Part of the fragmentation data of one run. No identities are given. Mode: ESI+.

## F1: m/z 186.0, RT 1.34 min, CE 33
140.0 23
168.2 6
169.1 100

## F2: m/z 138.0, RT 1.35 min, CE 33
121.0 100

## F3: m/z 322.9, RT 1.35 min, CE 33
121.0 50
137.9 100
186.1 14

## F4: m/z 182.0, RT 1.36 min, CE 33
134.0 3
136.0 21
165.1 100

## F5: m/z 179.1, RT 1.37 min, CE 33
120.1 4
130.0 6
131.9 100
133.0 9
148.0 8
161.0 6
162.1 5

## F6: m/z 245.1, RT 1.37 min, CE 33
112.9 100

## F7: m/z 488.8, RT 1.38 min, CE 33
244.9 100
469.0 4
470.1 4
471.3 3

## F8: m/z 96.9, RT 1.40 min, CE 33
95.9 36
96.9 100

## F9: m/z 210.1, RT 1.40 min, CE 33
175.0 6
177.8 5
192.9 100

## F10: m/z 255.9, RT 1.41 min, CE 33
239.0 100

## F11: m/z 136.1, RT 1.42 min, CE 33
89.0 14
106.9 3
118.9 100
136.0 40

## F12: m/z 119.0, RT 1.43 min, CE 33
71.8 15
100.1 8
100.8 100
118.9 19

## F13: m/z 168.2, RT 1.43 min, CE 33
121.0 3
122.0 3
125.9 54
127.1 3
134.8 3
149.0 3
150.0 6
151.0 100
152.0 5
168.0 3

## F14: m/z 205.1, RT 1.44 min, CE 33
148.9 6
169.0 4
170.1 13
186.2 23
187.2 50
188.0 100

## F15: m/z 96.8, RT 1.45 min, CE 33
95.8 45
96.9 100

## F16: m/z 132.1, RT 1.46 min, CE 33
86.0 100
132.0 3

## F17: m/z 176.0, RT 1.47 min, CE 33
130.0 100
158.0 3

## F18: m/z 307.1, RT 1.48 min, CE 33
130.0 3
131.9 3
176.0 100

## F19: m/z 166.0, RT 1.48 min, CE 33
119.0 3
120.0 3
123.1 3
132.8 14
134.0 5
138.0 2
146.9 4
148.8 100

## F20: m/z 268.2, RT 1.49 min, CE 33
88.9 2
135.9 100
137.0 4
150.0 3

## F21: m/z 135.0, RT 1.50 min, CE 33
88.9 100
135.0 5

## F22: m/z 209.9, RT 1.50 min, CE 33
135.0 4
135.9 4
175.1 5
177.8 10
191.0 2
192.9 100

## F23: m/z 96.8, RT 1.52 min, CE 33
55.0 3
96.7 100

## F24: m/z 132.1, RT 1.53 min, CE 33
86.0 100
132.0 4

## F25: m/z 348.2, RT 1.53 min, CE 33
118.9 4
135.9 100
137.0 5
151.9 4
152.9 4
268.3 5
330.0 30
331.1 3

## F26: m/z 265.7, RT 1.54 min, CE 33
135.1 16
176.0 57
190.1 62
220.1 20
233.3 16
234.1 100
247.2 31
248.2 23
251.1 17
251.9 18

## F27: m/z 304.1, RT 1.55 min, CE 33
111.0 3
198.6 4
199.2 15
215.1 3
285.3 3
286.3 20
287.0 100

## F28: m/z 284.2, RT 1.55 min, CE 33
152.0 100

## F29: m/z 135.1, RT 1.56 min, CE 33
88.9 100
134.9 6

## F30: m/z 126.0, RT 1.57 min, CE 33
108.9 100
125.9 12

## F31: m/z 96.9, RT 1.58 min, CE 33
68.8 1
96.9 100

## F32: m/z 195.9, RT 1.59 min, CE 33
163.8 100
177.0 5
178.0 5
179.1 3
181.8 6
189.1 2

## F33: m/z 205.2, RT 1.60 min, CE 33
148.9 10
169.1 7
170.0 30
174.1 3
186.0 59
187.0 100
188.0 9

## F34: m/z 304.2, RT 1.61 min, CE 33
199.1 23
285.3 30
286.3 29
287.0 100

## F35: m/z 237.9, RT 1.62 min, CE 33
72.0 30
130.1 3
147.1 19
185.1 47
186.2 5
213.1 100
214.1 12
220.0 3
226.2 5
228.7 3

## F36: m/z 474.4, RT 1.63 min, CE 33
147.2 8
213.1 8
226.1 23
244.2 16
245.2 12
262.2 100
263.2 11
328.2 11
375.3 13
456.4 8

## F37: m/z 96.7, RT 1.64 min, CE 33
68.9 1
97.0 100

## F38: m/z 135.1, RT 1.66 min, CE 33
89.1 100
135.0 13

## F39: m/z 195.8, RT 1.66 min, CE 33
82.0 2
163.1 16
163.9 100
177.1 6
178.1 6
179.0 3
181.9 5

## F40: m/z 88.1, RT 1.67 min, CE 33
71.0 1
87.9 100

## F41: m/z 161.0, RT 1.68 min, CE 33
87.9 100
107.0 22
128.9 10
130.0 6
131.9 11
132.9 5
142.0 12
143.0 28
144.1 93
161.1 9

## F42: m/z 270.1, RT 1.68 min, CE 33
87.9 6
183.1 2
251.3 7
253.0 100

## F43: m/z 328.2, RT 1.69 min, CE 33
131.0 20
148.9 100
292.2 11
292.9 30
309.4 3
310.3 6
311.0 23

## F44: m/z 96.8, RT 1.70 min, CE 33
68.0 1
97.0 100

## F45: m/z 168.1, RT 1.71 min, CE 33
121.0 4
122.0 3
134.9 5
140.0 2
149.1 4
150.9 100

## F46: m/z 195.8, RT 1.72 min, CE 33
162.8 12
163.8 100
177.1 6
178.1 6
179.0 3
181.9 5

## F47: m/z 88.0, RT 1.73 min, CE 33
60.0 1
71.0 1
87.9 100

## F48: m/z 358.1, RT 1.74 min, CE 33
144.9 4
163.0 10
209.0 29
217.1 3
259.0 25
277.0 6
295.0 100
304.9 6
340.4 6
341.0 10

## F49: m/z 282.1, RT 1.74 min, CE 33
84.9 8
136.0 18
145.0 3
162.8 9
206.8 2
211.2 5
229.0 100
246.8 40
264.1 3
265.2 3

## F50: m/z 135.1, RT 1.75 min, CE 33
88.9 100
107.0 3
117.0 2
135.1 20

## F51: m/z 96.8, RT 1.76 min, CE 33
67.8 1
96.8 100

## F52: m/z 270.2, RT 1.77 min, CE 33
253.0 100

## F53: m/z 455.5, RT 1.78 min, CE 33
143.3 13
144.1 29
158.2 37
170.0 28
174.0 15
186.1 56
200.0 15
204.1 100
216.2 85
234.1 35

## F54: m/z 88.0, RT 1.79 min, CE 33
86.9 5
87.9 100

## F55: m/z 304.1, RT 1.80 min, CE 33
143.2 2
171.0 7
199.2 22
220.1 5
228.1 2
258.0 3
285.5 6
286.4 44
287.0 100

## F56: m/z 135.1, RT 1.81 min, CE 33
89.0 100
107.0 2
135.0 22

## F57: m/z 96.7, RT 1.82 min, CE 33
54.9 1
68.9 1
96.8 100

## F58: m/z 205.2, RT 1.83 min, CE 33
149.0 12
169.0 8
170.1 26
174.0 3
186.1 39
187.0 100
188.0 6

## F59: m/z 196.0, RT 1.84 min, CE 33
138.1 6
163.3 26
163.9 100
177.0 5
177.9 5
178.9 5
181.6 7

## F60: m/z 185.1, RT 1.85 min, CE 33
109.9 4
134.0 100
165.9 7
166.9 15
168.0 6

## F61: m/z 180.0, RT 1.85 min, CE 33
132.1 16
133.1 58
134.1 52
135.0 10
146.9 4
147.9 5
161.0 8
162.0 13
163.0 100
180.2 3

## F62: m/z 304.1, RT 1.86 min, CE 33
185.2 3
199.0 19
215.1 2
285.4 5
286.3 23
286.9 100

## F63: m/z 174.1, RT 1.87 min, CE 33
126.1 13
127.1 69
128.0 100
155.0 2
156.0 5
157.0 6

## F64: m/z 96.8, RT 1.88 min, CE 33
95.9 38
96.9 100

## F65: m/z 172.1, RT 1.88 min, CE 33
124.1 7
125.1 38
126.0 100
127.0 52
154.0 3
154.9 5
156.0 2

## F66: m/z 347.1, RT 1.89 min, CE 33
127.0 5
128.2 4
172.3 10
173.0 88
174.0 100
175.1 8

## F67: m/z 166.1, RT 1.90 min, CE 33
119.9 100
149.0 5

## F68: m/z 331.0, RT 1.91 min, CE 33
120.0 9
166.0 100

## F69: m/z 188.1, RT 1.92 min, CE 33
141.1 10
142.1 10
143.1 8
152.1 15
155.0 80
156.0 22
159.1 10
168.9 51
170.0 69
171.0 100

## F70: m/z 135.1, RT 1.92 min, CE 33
88.9 100
107.0 3
135.1 23

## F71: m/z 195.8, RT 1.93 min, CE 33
132.9 2
163.2 22
164.0 100
177.0 8
178.0 6
179.1 3
181.8 4

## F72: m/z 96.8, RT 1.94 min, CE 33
68.9 2
97.0 100

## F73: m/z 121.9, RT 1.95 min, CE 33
105.0 100
121.9 22

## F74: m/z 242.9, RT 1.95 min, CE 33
105.0 4
122.0 100
225.2 2

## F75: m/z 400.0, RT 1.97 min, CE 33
121.9 100
149.1 3
204.8 3
279.0 32

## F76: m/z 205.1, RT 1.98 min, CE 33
121.9 16
149.0 11
168.9 6
169.9 28
174.1 2
186.1 41
187.1 100
188.1 7

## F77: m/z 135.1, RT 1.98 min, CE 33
88.9 100
135.1 24

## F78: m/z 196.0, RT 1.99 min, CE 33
163.8 100
177.0 4
178.0 5
179.0 3
181.7 5

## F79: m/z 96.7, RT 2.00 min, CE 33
95.9 65
96.9 100

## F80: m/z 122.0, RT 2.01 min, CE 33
104.8 100
122.0 32

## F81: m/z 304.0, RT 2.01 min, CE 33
111.0 3
199.0 23
285.4 4
286.4 30
287.0 100
294.4 2

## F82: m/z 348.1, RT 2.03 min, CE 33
125.0 3
169.0 100
179.9 10
313.0 7
329.2 68
330.4 22
331.0 29

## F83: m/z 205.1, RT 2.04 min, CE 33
148.1 2
149.1 11
159.0 2
168.5 3
169.3 9
170.2 24
174.1 4
186.1 51
187.0 100
188.0 7

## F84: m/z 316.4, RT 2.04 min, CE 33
159.0 4
176.0 14
184.2 3
216.1 100
217.1 9
260.2 5

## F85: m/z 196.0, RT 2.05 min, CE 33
89.0 3
120.9 3
133.1 3
163.1 16
163.8 100
177.0 5
178.1 6
179.0 4
181.6 7

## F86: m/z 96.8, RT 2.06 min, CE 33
69.0 1
79.0 1
96.8 100

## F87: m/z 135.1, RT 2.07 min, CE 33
88.9 100
107.0 4
135.0 25

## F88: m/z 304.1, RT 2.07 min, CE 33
199.1 18
285.3 2
286.8 100

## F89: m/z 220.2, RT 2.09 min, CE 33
71.9 2
89.9 36
115.9 4
174.0 4
184.1 23
202.1 100
203.2 2

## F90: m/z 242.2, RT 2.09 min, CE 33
111.9 39
153.1 44
170.9 3
224.1 100
225.1 7

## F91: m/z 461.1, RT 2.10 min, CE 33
242.2 100

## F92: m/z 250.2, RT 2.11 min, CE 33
81.9 2
83.8 100
136.0 3

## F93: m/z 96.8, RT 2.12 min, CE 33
95.9 56
96.9 100

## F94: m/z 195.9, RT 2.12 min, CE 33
162.9 9
163.9 100
177.2 5
178.1 7
179.1 2
181.8 4

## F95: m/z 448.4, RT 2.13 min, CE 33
259.2 100
260.3 16
277.2 12
284.1 42
301.3 85
302.2 35
319.2 38
406.3 55
430.4 73
431.4 29

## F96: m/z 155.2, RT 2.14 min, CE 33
72.8 70
73.9 2
108.9 3
109.9 2
122.9 5
136.1 2
137.0 11
138.0 4
155.0 100

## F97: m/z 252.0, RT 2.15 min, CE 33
105.0 2
138.8 3
166.0 6
202.1 4
207.2 4
224.3 2
233.1 3
235.0 100

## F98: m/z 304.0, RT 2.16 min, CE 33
111.1 3
199.1 24
285.0 2
286.3 23
287.0 100

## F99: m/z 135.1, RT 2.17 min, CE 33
88.9 100
107.0 4
117.0 3
135.0 31

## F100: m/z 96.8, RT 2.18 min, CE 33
96.0 70
96.9 100

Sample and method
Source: Nicotiana tabacum
Sample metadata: strain: White Burley; method: LC-MS positive ion mode, Thermo LTQ; material: leaf
Dataset: M-CMV infected Nicotiana tabacum
